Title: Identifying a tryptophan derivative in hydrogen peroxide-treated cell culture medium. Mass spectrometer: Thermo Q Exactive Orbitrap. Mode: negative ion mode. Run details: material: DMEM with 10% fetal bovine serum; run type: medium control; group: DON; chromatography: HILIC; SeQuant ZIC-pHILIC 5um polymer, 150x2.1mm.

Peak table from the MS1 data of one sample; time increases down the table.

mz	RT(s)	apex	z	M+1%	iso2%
239.1650	167	4.3e4	-	-	-
254.1158	167	4.1e4	-	-	-
225.1857	169	2.0e5	-	-	-
239.1286	169	2.0e5	-	-	-
280.2647	169	1.0e5	-	-	-
205.1592	169	1.0e5	-	-	-
274.0484	169	8.5e4	-	-	-
373.2962	169	6.4e4	-	-	-
314.1221	169	6.2e4	-	-	-
253.1597	169	4.6e4	-	-	-
333.2074	169	4.3e4	-	-	-
319.1551	171	2.5e5	-	-	-
213.1856	171	2.4e5	-	-	-
307.1552	171	1.7e5	-	-	-
249.1495	171	1.4e5	-	-	-
241.0719	171	1.4e5	-	-	-
207.1385	171	1.4e5	-	-	-
311.2228	171	1.2e5	-	-	-
385.1788	171	1.2e5	-	-	-
197.1541	171	1.2e5	-	-	-
209.1543	171	1.1e5	-	-	-
233.1544	171	1.0e5	-	-	-
335.2230	171	7.6e4	-	-	-
225.1493	171	7.5e4	-	-	-
283.1915	171	7.3e4	-	-	-
271.1915	171	6.3e4	-	-	-
283.1704	171	6.0e4	-	-	-
195.1385	171	6.0e4	-	-	-
359.2230	171	5.9e4	-	-	-
227.1650	171	5.8e4	-	-	-
229.1806	171	5.5e4	-	-	-
305.1397	171	4.9e4	-	-	-
124.0587	171	4.8e4	-	-	-
72.0080	171	4.6e4	-	-	-
269.1395	173	2.2e5	-	-	-
313.2386	173	1.5e5	-	-	-
315.2544	173	1.4e5	-	-	-
599.3221	173	1.4e5	-	-	-
270.2439	173	1.4e5	-	-	-
321.1709	173	1.3e5	-	-	-
285.2073	173	1.0e5	-	-	-
293.0855	173	1.0e5	-	-	-
241.1806	173	9.9e4	-	-	-
355.1682	173	9.4e4	-	-	-
215.1648	173	9.0e4	-	-	-
356.1716	173	6.3e4	-	-	-
267.1603	173	6.3e4	-	-	-
255.1237	173	5.8e4	-	-	-
763.5625	173	5.6e4	-	-	-
327.2178	173	5.1e4	-	-	-
134.8638	173	4.8e4	-	-	-
127.0390	173	4.2e4	-	-	-
243.1600	173	3.4e4	-	-	-
135.0442	175	1.1e5	-	-	-
211.1335	175	9.0e4	-	-	-
241.1443	175	8.2e4	-	-	-
183.1384	175	7.0e4	-	-	-
125.8992	175	6.3e4	-	-	-
289.1449	175	5.7e4	-	-	-
353.2339	175	5.7e4	-	-	-
223.1336	175	5.7e4	-	-	-
286.0908	176	1.8e5	-	-	-
217.9672	176	1.4e5	-	-	-
585.3622	176	1.3e5	-	-	-
121.0284	176	1.1e5	-	-	-
365.1396	176	7.7e4	-	-	-
132.8668	176	7.4e4	-	-	-
221.1309	176	7.0e4	-	-	-
201.1490	176	6.5e4	-	-	-
480.3106	176	5.1e4	-	-	-
315.1968	176	4.3e4	-	-	-
162.0301	176	4.0e4	-	-	-
253.1445	178	1.7e5	-	-	-
187.1333	178	1.4e5	-	-	-
169.1226	178	1.3e5	-	-	-
213.1492	178	8.9e4	-	-	-
215.0683	178	8.2e4	-	-	-
206.9430	178	5.0e4	-	-	-
229.1442	178	4.8e4	-	-	-
144.0431	178	3.9e4	-	-	-
196.0245	180	1.4e5	-	-	-
204.9459	180	9.6e4	-	-	-
201.0221	180	4.8e4	-	-	-
139.0696	180	4.7e4	-	-	-
167.1069	180	4.4e4	-	-	-
307.2129	180	4.1e4	-	-	-
83.0376	180	3.9e4	-	-	-
227.0711	182	2.1e5	-	-	-
582.3431	182	1.5e5	1	34	-
333.1978	182	1.1e5	-	-	-
311.1863	182	1.1e5	-	-	-
277.1083	182	6.1e4	-	-	-
105.0585	182	5.0e4	-	-	-
249.0321	182	4.2e4	-	-	-
145.0590	182	4.1e4	-	-	-
113.0598	182	3.0e4	-	-	-
173.1175	183	1.7e5	-	-	-
498.2908	183	1.1e5	-	-	-
155.1068	183	1.1e5	-	-	-
230.9966	183	1.1e5	-	-	-
329.2335	183	8.6e4	-	-	-
199.1333	183	8.2e4	-	-	-
500.2795	183	6.1e4	-	-	-
462.2996	183	5.1e4	-	-	-
287.2230	183	4.9e4	-	-	-
478.2949	183	4.9e4	-	-	-
464.3156	183	4.7e4	-	-	-
153.0911	183	4.6e4	-	-	-
435.2521	183	4.1e4	-	-	-
217.1441	183	3.9e4	-	-	-
237.0801	183	3.7e4	-	-	-
200.1075	183	2.6e4	-	-	-
173.0243	185	1.2e5	-	-	-
185.1111	185	1.1e5	-	-	-
94.9960	185	6.4e4	-	-	-
409.2366	185	6.4e4	-	-	-
436.2836	185	5.6e4	-	-	-
177.0913	185	5.5e4	-	-	-
212.0195	185	5.3e4	-	-	-
210.0040	185	3.4e4	-	-	-
270.0256	186	3.0e4	-	-	-
141.1023	188	4.3e4	-	-	-
141.0911	190	1.2e5	-	-	-
227.1286	190	7.2e4	-	-	-
226.9942	190	7.0e4	-	-	-
138.0187	190	6.5e4	-	-	-
403.0210	190	4.5e4	-	-	-
165.0548	190	4.0e4	-	-	-
125.0539	190	3.6e4	-	-	-
194.1292	190	3.1e4	-	-	-
165.9782	191	1.4e5	-	-	-
198.0701	191	1.2e5	-	-	-
156.0591	191	6.4e4	-	-	-
195.0149	191	4.5e4	-	-	-
263.0926	191	3.7e4	-	-	-
185.1176	193	1.1e5	-	-	-
321.1920	193	6.6e4	-	-	-
83.0102	193	4.1e4	-	-	-
232.0687	193	3.2e4	-	-	-
277.1558	194	1.3e5	-	-	-
170.9846	194	7.2e4	-	-	-
168.1022	194	4.8e4	-	-	-
159.1018	196	1.4e5	-	-	-
226.1809	196	1.3e5	-	-	-
237.1130	196	1.2e5	-	-	-
448.3079	196	1.2e5	1	34	-
195.0293	196	9.2e4	-	-	-
151.0503	196	8.8e4	-	-	-
179.0707	196	8.6e4	-	-	-
172.0508	196	8.2e4	-	-	-
185.0462	196	7.6e4	-	-	-
201.0812	196	7.2e4	-	-	-
173.0573	196	6.8e4	-	-	-
181.0513	196	6.6e4	-	-	-
190.0615	196	6.5e4	-	-	-
253.1205	196	6.3e4	-	-	-
250.0845	196	6.1e4	-	-	-
153.0660	196	5.9e4	-	-	-
195.0670	196	5.5e4	-	-	-
246.0995	196	5.5e4	-	-	-
179.0342	196	5.0e4	-	-	-
170.0715	196	5.0e4	-	-	-
143.0816	196	4.9e4	-	-	-
259.0949	196	4.8e4	-	-	-
96.0444	196	4.4e4	-	-	-
162.0413	196	4.3e4	-	-	-
203.0761	196	4.3e4	-	-	-
206.1042	196	4.3e4	-	-	-
296.1269	196	4.2e4	-	-	-
203.0569	196	4.2e4	-	-	-
230.0680	196	4.1e4	-	-	-
109.0189	196	4.1e4	-	-	-
226.0924	196	4.1e4	-	-	-
186.0414	196	3.9e4	-	-	-
225.1129	196	3.8e4	-	-	-
279.1113	196	3.8e4	-	-	-
148.0870	196	3.8e4	-	-	-
162.0300	196	3.7e4	-	-	-
258.1108	196	3.6e4	-	-	-
108.0466	196	3.5e4	-	-	-
208.0621	196	3.2e4	-	-	-
217.0919	196	3.2e4	-	-	-
265.1207	196	3.0e4	-	-	-
225.0073	197	4.2e4	-	-	-
228.1602	199	1.4e5	-	-	-
201.1126	199	1.0e5	-	-	-
197.0602	199	7.1e4	-	-	-
245.1392	199	6.5e4	-	-	-
285.1261	199	4.9e4	-	-	-
166.0977	199	4.4e4	-	-	-
191.0761	199	4.4e4	-	-	-
110.0712	199	4.1e4	-	-	-
215.0709	199	3.7e4	-	-	-
197.1177	199	3.6e4	-	-	-
96.0318	199	3.4e4	-	-	-
182.0928	200	8.8e4	-	-	-
213.0551	200	8.6e4	-	-	-
213.1128	200	7.0e4	-	-	-
301.1212	200	6.8e4	-	-	-
241.9960	200	5.8e4	-	-	-
220.0975	200	5.2e4	-	-	-
134.0601	200	4.5e4	-	-	-
132.0305	200	4.3e4	-	-	-
78.9580	200	3.5e4	-	-	-
147.0747	200	3.5e4	-	-	-
163.0755	202	1.9e5	-	-	-
281.1607	202	1.9e5	-	-	-
129.0277	202	1.9e5	-	-	-
129.0809	202	1.7e5	-	-	-
215.0920	202	1.6e5	-	-	-
263.1500	202	1.5e5	-	-	-
175.0968	202	1.4e5	-	-	-
183.1019	202	1.2e5	-	-	-
279.0334	202	1.2e5	-	-	-
187.0968	202	1.2e5	-	-	-
189.1125	202	1.2e5	-	-	-
154.0864	202	1.1e5	-	-	-
237.1241	202	1.1e5	-	-	-
231.1235	202	9.7e4	-	-	-
127.0754	202	9.2e4	-	-	-
196.0245	202	8.0e4	-	-	-
169.0862	202	7.8e4	-	-	-
281.1032	202	7.4e4	-	-	-
205.1081	202	7.1e4	-	-	-
227.0923	202	7.0e4	-	-	-
241.1080	202	6.6e4	-	-	-
211.0971	202	5.6e4	-	-	-
138.0550	202	5.3e4	-	-	-
118.0287	202	5.3e4	-	-	-
181.0864	202	4.5e4	-	-	-
257.1394	202	4.4e4	-	-	-
94.9627	202	3.1e4	-	-	-
155.0704	204	2.1e5	-	-	-
199.0966	204	1.8e5	-	-	-
229.1554	204	1.7e5	-	-	-
217.1078	204	1.4e5	-	-	-
149.0598	204	9.9e4	-	-	-
216.1090	204	5.4e4	-	-	-
150.0492	206	3.6e4	-	-	-
905.0683	206	3.6e4	-	-	-
132.0832	206	3.2e4	-	-	-
88.0393	206	2.4e4	-	-	-
185.0825	208	1.4e5	-	-	-
206.1043	208	3.6e4	-	-	-
199.0609	209	9.5e4	-	-	-
213.0550	209	5.0e4	-	-	-
296.1267	209	5.0e4	-	-	-
160.0871	209	4.6e4	-	-	-
113.0283	210	1.5e5	-	-	-
113.0489	210	1.2e5	-	-	-
112.9702	210	9.8e4	-	-	-
628.5190	210	5.3e4	-	-	-
168.0492	210	5.3e4	-	-	-
461.7691	210	5.1e4	-	-	-
113.1295	210	4.9e4	-	-	-
74.9927	210	3.7e4	-	-	-
140.0706	210	3.0e4	-	-	-
112.9192	212	2.4e5	-	-	-
143.0353	212	1.2e5	-	-	-
357.0621	212	9.0e4	-	-	-
112.9971	212	8.3e4	-	-	-
91.0389	212	7.2e4	-	-	-
112.8994	212	6.9e4	-	-	-
113.0686	212	6.3e4	-	-	-
228.9315	212	5.3e4	-	-	-
112.6526	212	5.1e4	-	-	-
212.0573	212	5.0e4	-	-	-
249.0893	212	4.9e4	-	-	-
353.5414	212	4.8e4	-	-	-
217.0726	212	4.8e4	-	-	-
279.3420	212	4.8e4	-	-	-
100.5642	212	4.8e4	-	-	-
113.3160	212	4.8e4	-	-	-
113.3177	212	4.6e4	-	-	-
199.0064	212	4.4e4	-	-	-
88.3866	212	4.1e4	-	-	-
273.1106	212	3.6e4	-	-	-
214.9668	212	3.1e4	-	-	-
178.0226	213	2.2e5	-	-	-
119.0239	213	1.9e5	-	-	-
107.0153	213	1.9e5	-	-	-
227.1047	213	1.6e5	-	-	-
170.0464	213	1.5e5	-	-	-
179.0567	213	1.4e5	-	-	-
224.0937	213	1.4e5	-	-	-
197.0574	213	1.4e5	-	-	-
273.0604	213	1.3e5	-	-	-
123.0301	213	1.2e5	-	-	-
109.0510	213	1.2e5	-	-	-
250.0444	213	1.2e5	-	-	-
158.0544	213	1.1e5	-	-	-
178.0614	213	1.1e5	-	-	-
158.0350	213	9.4e4	-	-	-
213.0772	213	9.2e4	-	-	-
267.1000	213	9.2e4	-	-	-
220.0836	213	9.1e4	-	-	-
282.1110	213	8.7e4	-	-	-
234.0994	213	8.7e4	-	-	-
226.0731	213	8.7e4	-	-	-
197.0826	213	8.4e4	-	-	-
177.0410	213	8.3e4	-	-	-
206.0678	213	8.3e4	-	-	-
126.0298	213	8.1e4	-	-	-
220.0336	213	7.6e4	-	-	-
222.0781	213	7.6e4	-	-	-
276.1004	213	7.5e4	-	-	-
187.0981	213	7.4e4	-	-	-
194.0176	213	7.2e4	-	-	-
253.0843	213	7.2e4	-	-	-
256.0951	213	7.0e4	-	-	-
176.0651	213	7.0e4	-	-	-
218.0679	213	7.0e4	-	-	-
195.0669	213	7.0e4	-	-	-
219.0883	213	6.8e4	-	-	-
245.1156	213	6.6e4	-	-	-
176.0458	213	6.5e4	-	-	-
244.0838	213	6.4e4	-	-	-
185.0573	213	6.3e4	-	-	-
228.1000	213	6.3e4	-	-	-
188.0822	213	6.3e4	-	-	-
286.0472	213	6.3e4	-	-	-
244.1202	213	6.2e4	-	-	-
264.0601	213	5.7e4	-	-	-
119.0476	213	5.6e4	-	-	-
113.3147	213	5.6e4	-	-	-
106.0996	213	5.6e4	-	-	-
149.0711	213	5.5e4	-	-	-
905.0620	213	5.5e4	-	-	-
353.5465	213	5.2e4	-	-	-
461.7741	213	5.2e4	-	-	-
178.0807	213	5.0e4	-	-	-
107.0604	213	5.0e4	-	-	-
226.2702	213	5.0e4	-	-	-
153.0772	213	4.9e4	-	-	-
239.0684	213	4.9e4	-	-	-
163.0697	213	4.7e4	-	-	-
173.0654	213	4.5e4	-	-	-
85.0396	213	4.5e4	-	-	-
294.1110	213	4.2e4	-	-	-
96.0444	213	4.1e4	-	-	-
186.0665	213	3.9e4	-	-	-
112.6542	213	3.8e4	-	-	-
284.1268	213	3.6e4	-	-	-
236.0937	213	3.6e4	-	-	-
141.9227	213	3.5e4	-	-	-
116.9275	215	5.2e4	-	-	-
226.2675	215	5.1e4	-	-	-
203.0761	215	4.9e4	-	-	-
115.4433	215	4.4e4	-	-	-
241.1204	215	3.9e4	-	-	-
133.8869	215	3.8e4	-	-	-
202.1090	215	3.6e4	-	-	-
186.9982	215	3.5e4	-	-	-
188.0346	216	1.5e5	-	-	-
68.9845	216	1.4e5	-	-	-
122.9665	216	8.3e4	-	-	-
74.0236	216	5.4e4	-	-	-
85.9985	216	5.1e4	-	-	-
279.3453	216	5.0e4	-	-	-
146.9650	216	4.7e4	-	-	-
94.9920	216	4.0e4	-	-	-
215.9592	216	3.9e4	-	-	-
164.0344	218	7.4e4	-	-	-
144.0436	218	4.3e4	-	-	-
151.0391	219	1.4e5	-	-	-
166.9565	219	8.4e4	-	-	-
628.5268	219	4.2e4	-	-	-
105.0546	219	3.5e4	-	-	-
202.0286	220	1.8e5	-	-	-
172.9906	220	1.1e5	-	-	-
113.0012	220	5.8e4	-	-	-
156.0306	220	4.3e4	-	-	-
195.0881	220	3.9e4	-	-	-
145.0591	220	3.2e4	-	-	-
137.0233	221	1.8e5	-	-	-
213.0552	221	1.2e5	-	-	-
162.9592	221	1.2e5	-	-	-
193.1074	221	9.4e4	-	-	-
116.9274	221	5.7e4	-	-	-
138.0186	221	4.7e4	-	-	-
160.0870	221	4.3e4	-	-	-
253.1206	221	4.3e4	-	-	-
234.0769	221	4.3e4	-	-	-
258.1110	221	3.8e4	-	-	-
94.9625	221	3.3e4	-	-	-
226.0924	221	3.3e4	-	-	-
240.8993	221	3.2e4	-	-	-
217.1081	221	3.1e4	-	-	-
293.1760	221	3.0e4	-	-	-
184.0621	223	2.3e5	-	-	-
171.0114	223	9.6e4	-	-	-
121.0521	223	6.1e4	-	-	-
107.0559	223	5.0e4	-	-	-
105.9806	223	4.1e4	-	-	-
141.0192	223	3.6e4	-	-	-
98.9657	223	2.7e4	-	-	-
165.0548	223	2.6e4	-	-	-
109.0188	223	2.5e4	-	-	-
88.0393	224	3.0e4	-	-	-
174.0552	224	2.9e4	-	-	-
